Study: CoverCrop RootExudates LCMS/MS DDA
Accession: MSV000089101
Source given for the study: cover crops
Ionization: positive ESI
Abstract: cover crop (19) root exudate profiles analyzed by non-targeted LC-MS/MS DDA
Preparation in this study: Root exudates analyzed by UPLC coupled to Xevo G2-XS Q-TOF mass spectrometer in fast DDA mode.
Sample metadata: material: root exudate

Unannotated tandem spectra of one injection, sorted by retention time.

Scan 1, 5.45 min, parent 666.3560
87.044|35%, 133.089|28%, 182.068|25%, 199.103|20%, 207.065|40%, 211.115|36%, 217.109|24%, 265.113|49%, 273.092|20%, 331.186|20%, 345.049|60%, 345.065|56%, 358.161|17%, 361.236|25%, 420.132|19%, 437.250|30%, 439.831|23%, 458.209|24%, 493.245|17%, 501.073|44%, 516.030|31%, 522.159|31%, 525.291|17%, 547.268|17%, 607.253|23%, 617.892|18%, 648.237|39%, 649.317|18%, 666.362|100%

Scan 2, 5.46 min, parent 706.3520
133.090|27%, 207.072|14%, 228.163|12%, 248.062|13%, 371.216|12%, 464.296|13%, 525.191|19%, 555.147|12%, 556.197|12%, 562.150|12%, 577.410|15%, 584.905|23%, 600.233|24%, 619.294|14%, 634.451|18%, 634.895|12%, 634.974|12%, 640.924|30%, 642.462|12%, 643.718|13%, 661.104|14%, 677.343|14%, 677.374|100%, 677.842|17%, 677.870|80%, 678.368|43%, 696.104|12%, 697.990|38%, 698.429|15%, 698.477|17%

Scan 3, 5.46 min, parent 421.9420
100.077|39%, 114.094|39%, 114.100|19%, 133.037|30%, 149.023|100%, 152.074|15%, 157.056|23%, 161.099|14%, 182.159|37%, 185.067|15%, 189.055|15%, 189.133|23%, 196.172|23%, 207.062|76%, 207.073|53%, 208.060|15%, 209.159|16%, 209.170|15%, 210.157|14%, 220.181|15%, 227.176|31%, 239.179|14%, 249.117|15%, 276.729|16%, 295.102|19%, 298.182|25%, 299.237|19%, 313.277|14%, 326.288|25%, 333.195|15%, 340.181|38%, 341.190|17%, 343.130|15%, 347.090|14%, 365.195|24%, 405.198|19%

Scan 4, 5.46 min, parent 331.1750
82.067|4%, 114.094|8%, 122.023|20%, 122.031|26%, 122.064|4%, 149.035|6%, 150.019|72%, 159.125|7%, 167.046|100%, 168.046|5%, 168.059|4%, 179.115|5%, 192.143|4%, 202.107|4%, 216.177|7%, 233.145|5%, 243.097|7%, 250.135|5%, 285.172|5%, 291.061|10%, 291.123|12%, 291.156|5%, 314.270|4%, 315.045|7%

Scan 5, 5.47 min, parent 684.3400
552.935|97%, 554.387|100%, 632.266|88%, 658.483|66%

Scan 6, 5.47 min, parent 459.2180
110.079|17%, 126.092|18%, 149.026|51%, 155.060|14%, 168.113|15%, 172.116|15%, 190.122|14%, 193.113|14%, 201.132|17%, 206.049|72%, 207.054|20%, 207.065|56%, 207.074|24%, 220.957|56%, 221.953|14%, 225.131|20%, 228.194|36%, 254.209|90%, 264.137|16%, 265.232|15%, 276.193|14%, 277.273|16%, 278.991|32%, 287.227|14%, 321.246|62%, 321.261|100%, 322.253|22%, 325.263|16%, 367.149|14%, 371.237|23%, 377.202|14%, 418.189|14%, 423.206|15%, 441.253|16%, 443.160|15%, 459.223|40%

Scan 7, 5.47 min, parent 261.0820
91.052|8%, 92.061|8%, 100.075|8%, 101.040|7%, 115.054|23%, 121.030|15%, 121.064|23%, 121.070|14%, 122.072|18%, 128.064|10%, 129.076|23%, 131.045|15%, 131.084|13%, 133.063|28%, 144.085|13%, 145.029|21%, 147.045|19%, 149.058|21%, 149.067|12%, 159.088|8%, 160.051|13%, 169.061|11%, 173.022|25%, 174.040|19%, 177.050|12%, 177.058|12%, 177.073|12%, 178.166|8%, 183.090|9%, 188.048|11%, 190.159|9%, 205.047|74%, 205.057|100%, 206.055|31%, 219.102|8%, 219.130|9%

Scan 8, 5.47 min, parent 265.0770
83.057|4%, 120.041|9%, 121.026|12%, 121.033|10%, 145.102|5%, 149.024|100%, 149.033|20%, 150.024|8%, 151.922|5%, 189.056|4%, 190.097|4%, 207.068|19%, 219.067|4%, 220.170|4%

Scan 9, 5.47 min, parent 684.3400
177.112|91%, 207.068|62%, 479.341|52%, 538.265|57%, 572.405|100%, 612.349|63%, 649.318|57%, 655.857|68%, 675.976|52%

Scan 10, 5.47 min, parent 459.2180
113.060|17%, 114.091|21%, 132.106|20%, 146.068|15%, 148.122|41%, 149.021|51%, 153.096|14%, 162.139|16%, 174.083|15%, 190.129|39%, 206.045|100%, 207.069|36%, 215.058|48%, 217.095|15%, 254.212|32%, 272.130|16%, 277.264|15%, 278.995|18%, 314.146|23%, 316.071|16%, 321.245|63%, 321.260|62%, 322.254|19%, 331.173|14%, 333.269|16%, 341.061|17%, 341.241|25%, 345.102|18%, 360.262|18%, 375.155|32%, 377.186|27%, 381.075|17%, 414.150|15%, 425.201|26%, 442.215|28%, 442.279|18%

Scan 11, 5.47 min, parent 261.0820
59.056|27%, 91.057|14%, 95.017|22%, 97.065|16%, 99.006|13%, 99.022|11%, 105.070|11%, 105.077|21%, 113.020|12%, 117.032|25%, 117.077|10%, 118.044|20%, 121.060|20%, 121.074|13%, 128.060|15%, 129.068|34%, 131.084|19%, 132.058|10%, 145.031|16%, 147.046|11%, 147.056|21%, 154.089|14%, 159.026|22%, 161.103|10%, 173.023|48%, 173.131|16%, 175.085|19%, 177.055|20%, 188.049|16%, 190.039|14%, 203.079|15%, 204.068|18%, 205.052|100%, 206.055|18%, 206.064|15%, 229.089|21%

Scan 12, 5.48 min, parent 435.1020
149.023|10%, 207.065|10%, 229.068|100%, 230.071|5%, 265.108|6%, 266.114|4%, 269.100|5%, 287.110|58%

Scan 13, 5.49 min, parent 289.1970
80.050|7%, 80.057|6%, 83.087|9%, 107.062|40%, 125.070|4%, 125.077|5%, 162.128|29%, 172.115|10%, 177.142|7%, 189.139|100%, 190.120|9%, 190.139|8%, 207.146|19%, 207.159|16%, 208.155|6%

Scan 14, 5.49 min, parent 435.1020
149.023|7%, 207.068|8%, 229.069|100%, 230.073|4%, 265.109|5%, 287.111|58%

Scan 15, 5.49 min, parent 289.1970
80.051|7%, 83.086|9%, 94.065|10%, 107.061|61%, 108.082|4%, 125.072|12%, 150.130|10%, 162.129|46%, 172.112|6%, 173.112|4%, 177.134|9%, 180.137|4%, 189.139|100%, 190.124|6%, 190.138|19%, 207.149|52%, 208.148|7%, 259.221|5%

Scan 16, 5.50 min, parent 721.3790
194.188|100%, 196.175|41%, 201.056|41%, 239.052|77%, 243.116|37%, 247.119|64%, 320.218|39%, 321.074|41%, 340.260|42%, 368.189|44%, 390.188|42%, 397.105|50%, 397.237|55%, 406.123|44%, 431.775|63%, 441.252|61%, 471.368|42%, 479.150|61%, 484.555|56%, 508.165|47%, 528.294|50%, 532.078|39%, 545.290|37%, 546.129|53%, 547.332|72%, 555.210|64%, 568.285|70%, 569.148|44%, 575.717|37%, 577.868|39%, 586.142|44%, 626.932|56%, 650.273|55%, 694.248|53%, 699.365|45%, 705.197|45%

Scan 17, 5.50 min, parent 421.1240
87.044|19%, 87.050|17%, 99.015|11%, 105.045|11%, 112.117|13%, 114.069|11%, 114.090|45%, 123.087|13%, 129.054|15%, 133.032|15%, 140.070|15%, 149.023|47%, 149.032|17%, 157.053|61%, 189.055|29%, 191.069|14%, 207.065|97%, 208.070|16%, 210.153|12%, 215.093|100%, 217.844|17%, 229.046|20%, 238.126|13%, 247.099|26%, 252.163|12%, 253.003|16%, 265.106|31%, 277.072|16%, 325.268|24%, 333.202|18%, 340.128|19%, 340.822|15%, 378.223|12%, 381.142|15%, 403.177|12%, 403.257|12%

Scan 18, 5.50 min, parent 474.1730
99.008|7%, 114.091|5%, 149.022|20%, 149.032|10%, 157.050|29%, 157.057|12%, 207.066|100%, 208.070|10%, 215.090|9%, 265.107|26%, 267.710|4%, 363.112|4%, 382.137|4%

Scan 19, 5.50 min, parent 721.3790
85.038|1%, 151.104|1%, 175.114|1%, 177.114|1%, 182.121|1%, 205.171|1%, 240.172|1%, 299.147|1%, 308.147|1%, 451.099|1%, 467.073|1%, 481.435|1%, 493.887|1%, 508.716|1%, 535.828|2%, 545.238|1%, 557.153|1%, 565.126|1%, 566.184|1%, 594.610|1%, 598.874|1%, 603.411|1%, 611.390|2%, 613.204|1%, 617.160|1%, 625.221|1%, 642.290|1%, 645.207|1%, 647.106|1%, 652.248|1%, 681.016|1%, 699.867|2%, 699.952|1%, 721.388|100%

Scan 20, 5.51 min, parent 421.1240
87.040|16%, 87.046|35%, 100.118|31%, 112.112|18%, 112.119|16%, 129.054|32%, 149.020|78%, 149.030|17%, 157.050|63%, 157.060|19%, 185.132|16%, 189.049|24%, 189.059|56%, 190.086|16%, 196.148|24%, 196.172|20%, 207.066|100%, 208.065|18%, 210.143|25%, 215.092|65%, 227.182|23%, 229.048|15%, 247.097|60%, 257.156|18%, 258.194|17%, 265.111|15%, 273.086|18%, 277.077|49%, 278.072|18%, 283.230|19%, 304.203|16%, 310.243|16%, 324.751|17%, 359.147|16%, 362.133|16%, 421.129|23%

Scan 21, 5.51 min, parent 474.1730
149.025|35%, 157.050|29%, 157.060|10%, 207.067|100%, 208.066|7%, 215.094|5%, 265.107|28%, 363.109|6%

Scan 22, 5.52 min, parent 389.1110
100.115|23%, 111.045|34%, 114.091|59%, 149.022|34%, 149.036|46%, 157.054|31%, 157.061|33%, 169.115|21%, 178.064|37%, 196.166|20%, 207.065|54%, 210.146|37%, 215.090|81%, 217.104|54%, 218.152|23%, 227.192|21%, 234.928|25%, 246.155|20%, 247.106|27%, 247.119|21%, 253.115|27%, 254.217|48%, 259.066|100%, 273.160|20%, 290.189|44%, 293.178|31%, 296.256|40%, 300.192|37%, 308.089|24%, 314.169|22%, 318.101|22%, 331.205|66%, 343.311|44%, 348.132|27%, 371.270|25%, 372.251|38%

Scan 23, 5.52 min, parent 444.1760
114.090|5%, 149.025|39%, 192.142|4%, 207.066|100%, 208.070|16%, 220.129|11%, 220.141|14%

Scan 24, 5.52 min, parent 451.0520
114.093|100%, 121.153|32%, 123.084|28%, 139.042|38%, 149.023|33%, 157.053|37%, 177.113|30%, 182.144|40%, 202.136|39%, 207.069|50%, 209.127|31%, 210.177|30%, 245.049|41%, 253.007|37%, 263.010|32%, 273.098|36%, 273.114|33%, 292.192|33%, 307.253|34%, 317.203|31%, 319.051|31%, 326.022|46%, 331.112|33%, 331.134|33%, 369.198|66%, 370.176|33%, 372.285|31%, 379.298|30%, 380.206|29%, 381.299|28%, 415.297|29%, 421.236|33%, 422.828|34%, 433.095|76%, 433.158|32%, 433.235|28%

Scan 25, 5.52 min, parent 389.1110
87.044|36%, 114.096|38%, 123.115|44%, 141.123|43%, 157.051|48%, 164.110|40%, 203.157|33%, 205.135|69%, 207.062|36%, 210.160|52%, 215.092|86%, 216.097|100%, 217.099|61%, 219.056|54%, 227.176|53%, 240.186|56%, 242.091|41%, 245.107|36%, 246.077|42%, 259.054|66%, 259.069|39%, 265.102|39%, 265.112|70%, 273.114|57%, 307.096|66%, 307.192|34%, 308.121|46%, 308.198|40%, 318.092|36%, 318.104|51%, 318.191|62%, 348.186|35%, 353.176|35%, 371.183|35%, 371.713|52%, 372.294|34%

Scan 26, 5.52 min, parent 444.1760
149.023|29%, 192.140|4%, 207.066|100%, 208.070|11%, 220.133|21%, 229.048|5%

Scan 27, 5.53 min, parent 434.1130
149.023|11%, 189.055|5%, 207.066|44%, 229.070|26%, 265.107|100%, 266.111|12%, 287.110|18%

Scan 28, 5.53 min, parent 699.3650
335.215|67%, 628.860|100%, 656.283|83%, 692.766|70%

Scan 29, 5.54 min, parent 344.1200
83.091|9%, 100.116|14%, 118.066|6%, 128.061|12%, 129.069|100%, 129.077|23%, 130.070|19%, 136.081|6%, 146.053|15%, 146.061|69%, 147.066|5%, 155.048|39%, 155.056|39%, 156.057|15%, 173.061|54%, 181.097|12%, 187.142|7%, 194.052|8%, 203.090|9%, 203.138|7%, 203.150|7%, 206.091|8%, 221.145|23%, 221.964|6%, 223.083|7%, 227.032|8%, 228.135|25%, 244.012|6%, 262.072|24%, 282.225|9%, 282.233|5%, 284.209|6%, 285.202|5%, 297.972|9%, 302.191|5%, 303.165|7%

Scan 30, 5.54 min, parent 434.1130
149.024|10%, 189.059|7%, 207.067|40%, 229.071|14%, 265.107|100%, 266.113|8%, 287.113|8%

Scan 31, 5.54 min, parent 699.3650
133.087|1%, 177.110|1%, 207.067|1%, 216.132|1%, 275.171|1%, 361.165|1%, 375.141|1%, 556.263|1%, 645.056|1%, 665.061|1%, 683.107|1%, 689.673|1%, 690.991|1%, 691.497|1%, 699.375|100%

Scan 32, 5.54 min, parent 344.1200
91.054|8%, 100.114|8%, 113.113|10%, 114.091|14%, 123.085|8%, 128.053|14%, 129.073|100%, 130.076|8%, 137.062|7%, 146.061|66%, 155.050|36%, 162.091|12%, 173.055|19%, 173.063|66%, 201.064|9%, 202.095|11%, 203.140|26%, 205.097|10%, 207.048|10%, 208.110|12%, 213.196|8%, 218.078|7%, 220.135|10%, 220.956|10%, 222.115|9%, 224.118|13%, 237.094|8%, 244.065|10%, 254.088|8%, 262.077|14%, 263.065|9%, 263.174|7%, 264.115|7%, 295.116|8%, 308.133|10%, 309.134|9%

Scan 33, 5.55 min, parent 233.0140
74.015|4%, 74.022|4%, 75.024|12%, 75.031|5%, 103.018|100%, 105.072|7%, 117.071|7%, 131.093|5%, 151.120|5%, 175.004|77%, 176.007|8%, 219.110|11%

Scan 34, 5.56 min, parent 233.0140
76.035|10%, 103.020|100%, 103.055|4%, 107.074|5%, 108.047|4%, 110.070|7%, 118.066|6%, 119.083|7%, 121.100|9%, 129.070|6%, 131.077|6%, 131.089|6%, 135.104|4%, 143.087|5%, 151.096|9%, 151.126|8%, 157.109|8%, 161.103|6%, 173.133|7%, 174.998|35%, 175.007|77%, 175.107|6%, 176.011|6%, 187.159|5%, 190.074|8%, 204.100|4%, 215.021|5%, 216.086|5%, 219.110|18%, 219.120|15%

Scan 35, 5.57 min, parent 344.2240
145.099|4%, 157.101|6%, 159.117|4%, 161.094|5%, 161.132|5%, 170.107|5%, 185.134|22%, 203.111|8%, 203.143|100%, 204.148|9%, 220.133|4%, 263.193|5%

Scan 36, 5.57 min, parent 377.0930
110.096|15%, 111.062|20%, 114.087|26%, 114.097|14%, 133.097|12%, 149.023|75%, 151.075|24%, 155.134|13%, 171.016|21%, 177.102|16%, 178.120|17%, 194.111|11%, 197.053|15%, 206.123|18%, 207.065|100%, 208.075|12%, 221.078|24%, 229.047|71%, 229.057|23%, 230.056|24%, 248.199|13%, 252.067|15%, 260.126|12%, 261.199|11%, 265.113|18%, 278.125|11%, 296.134|14%, 305.087|24%, 305.108|71%, 306.103|19%, 306.171|22%, 313.207|27%, 337.155|13%, 359.177|16%, 360.228|14%, 360.262|13%

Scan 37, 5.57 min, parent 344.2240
159.114|5%, 161.095|4%, 161.133|5%, 170.109|8%, 185.134|14%, 202.121|5%, 203.106|15%, 203.143|100%, 204.145|7%, 220.134|5%

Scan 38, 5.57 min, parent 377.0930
100.118|22%, 101.120|16%, 112.118|12%, 114.087|28%, 114.093|34%, 129.070|12%, 139.080|13%, 148.116|12%, 149.023|100%, 151.042|15%, 157.083|23%, 162.090|15%, 164.111|11%, 171.002|15%, 179.155|15%, 185.118|12%, 189.163|12%, 193.051|12%, 197.133|12%, 198.146|13%, 206.149|11%, 207.064|58%, 217.060|12%, 222.891|12%, 226.131|14%, 229.044|22%, 229.052|75%, 233.153|12%, 235.099|20%, 261.105|11%, 278.140|16%, 280.198|12%, 305.100|18%, 305.116|13%, 306.115|11%, 337.109|16%

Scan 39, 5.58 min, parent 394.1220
74.060|9%, 89.060|13%, 113.058|16%, 113.065|20%, 114.091|14%, 123.081|15%, 149.024|100%, 168.104|13%, 173.083|10%, 176.154|10%, 185.096|9%, 189.055|54%, 190.065|15%, 196.171|11%, 207.067|45%, 209.118|17%, 220.070|12%, 232.122|12%, 232.134|9%, 233.077|9%, 235.179|9%, 236.062|14%, 243.095|13%, 247.070|9%, 247.097|9%, 257.127|9%, 276.137|18%, 277.106|10%, 298.151|13%, 313.164|17%, 329.171|17%, 333.243|9%, 335.176|9%, 353.130|10%, 353.228|10%, 359.222|26%

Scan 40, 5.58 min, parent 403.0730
83.085|6%, 87.046|5%, 99.009|19%, 99.016|11%, 114.088|5%, 114.097|5%, 135.042|9%, 149.022|100%, 149.140|5%, 150.031|7%, 157.050|35%, 161.065|6%, 171.001|8%, 171.008|9%, 179.032|97%, 189.060|6%, 194.122|5%, 197.036|5%, 197.045|5%, 203.143|5%, 207.067|80%, 208.073|16%, 229.048|83%, 237.067|5%, 255.078|14%, 255.090|15%, 255.180|5%, 265.108|8%, 265.118|7%, 275.179|5%, 304.195|5%, 305.102|4%, 313.279|5%, 319.183|6%, 321.122|4%, 340.162|5%
